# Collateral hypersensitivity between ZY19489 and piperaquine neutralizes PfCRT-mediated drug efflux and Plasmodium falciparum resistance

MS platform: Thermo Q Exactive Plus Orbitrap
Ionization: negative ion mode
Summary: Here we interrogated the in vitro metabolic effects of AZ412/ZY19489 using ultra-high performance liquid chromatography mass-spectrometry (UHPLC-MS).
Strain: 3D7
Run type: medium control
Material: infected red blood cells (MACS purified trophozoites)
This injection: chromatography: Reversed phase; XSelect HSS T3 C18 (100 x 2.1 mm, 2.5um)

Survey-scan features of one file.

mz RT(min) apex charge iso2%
810.532 20.35 1.2e5 - -
437.259 20.35 8.7e4 - -
402.267 20.35 7.3e4 - -
401.267 20.35 7.1e4 - -
257.177 20.35 6.3e4 - -
497.397 20.35 6.1e4 - -
272.224 20.36 2.9e5 - -
341.282 20.36 8.2e4 - -
417.254 20.37 2.1e5 - -
424.272 20.37 1.8e5 - -
509.361 20.37 1.3e5 - -
537.429 20.37 1.0e5 - -
416.277 20.37 1.0e5 - -
347.271 20.37 9.0e4 - -
505.330 20.37 8.7e4 - -
491.314 20.37 6.7e4 - -
381.241 20.37 6.7e4 - -
442.338 20.37 6.5e4 - -
268.156 20.37 6.4e4 - -
383.249 20.37 6.0e4 - -
305.177 20.38 4.1e5 1 -
459.301 20.38 3.0e5 1 64
443.387 20.38 2.6e5 1 -
384.233 20.38 1.9e5 1 40
417.290 20.38 1.4e5 1 -
420.265 20.38 1.2e5 - -
449.340 20.38 8.8e4 - -
624.498 20.38 6.7e4 - -
529.349 20.38 5.9e4 - -
375.267 20.39 6.2e5 1 -
334.240 20.39 4.1e5 1 -
376.233 20.39 1.8e5 - -
375.237 20.39 8.1e4 - -
438.343 20.39 7.5e4 - -
255.209 20.39 7.5e4 - -
371.293 20.40 4.9e5 1 -
429.327 20.40 4.5e5 1 34
554.528 20.40 2.1e5 1 -
348.196 20.40 1.1e5 - -
431.270 20.40 8.7e4 - -
417.326 20.40 8.6e4 - -
360.219 20.40 8.3e4 - -
370.273 20.40 8.1e4 - -
410.304 20.40 8.0e4 - -
277.182 20.40 7.0e4 - -
398.175 20.40 6.4e4 - -
346.261 20.41 2.7e5 1 29
398.256 20.41 1.7e5 - -
307.159 20.41 1.3e5 - -
390.291 20.41 7.0e4 - -
288.219 20.42 1.8e5 - -
344.265 20.42 1.5e5 - -
441.371 20.42 1.5e5 - -
353.318 20.42 1.3e5 - -
416.303 20.42 1.3e5 - -
336.303 20.42 9.1e4 - -
414.335 20.42 8.1e4 - -
262.182 20.43 3.4e5 1 -
267.209 20.43 3.1e5 1 -
466.366 20.43 2.5e5 1 -
422.293 20.43 1.4e5 - -
494.398 20.43 1.3e5 - -
398.275 20.43 8.6e4 - -
319.188 20.43 7.6e4 - -
427.355 20.43 6.5e4 - -
400.271 20.43 6.3e4 - -
479.314 20.44 3.4e5 1 -
333.233 20.44 3.4e5 - -
455.270 20.44 2.4e5 - -
415.355 20.44 2.3e5 1 -
441.290 20.44 2.2e5 - -
392.246 20.44 2.1e5 - -
335.230 20.44 1.1e5 - -
391.311 20.44 1.0e5 - -
297.256 20.44 8.2e4 - -
361.264 20.44 7.5e4 - -
442.322 20.44 6.3e4 - -
452.303 20.44 6.2e4 - -
525.429 20.44 5.9e4 - -
339.266 20.44 4.2e5 1 -
417.298 20.44 7.8e4 - -
300.174 20.44 7.3e4 - -
457.267 20.44 7.3e4 - -
336.256 20.45 1.9e5 1 -
482.314 20.45 7.4e4 - -
457.330 20.45 7.3e4 - -
454.330 20.45 6.0e4 - -
381.314 20.45 5.9e4 - -
354.266 20.46 5.3e5 1 -
465.298 20.46 3.8e5 1 -
297.154 20.46 3.0e5 1 -
320.224 20.46 2.8e5 1 -
441.254 20.46 2.0e5 - -
458.269 20.46 1.3e5 - -
368.201 20.46 1.1e5 - -
372.277 20.46 8.7e4 - -
405.291 20.46 7.9e4 - -
508.413 20.46 7.5e4 - -
466.338 20.46 7.4e4 - -
364.262 20.46 7.1e4 - -
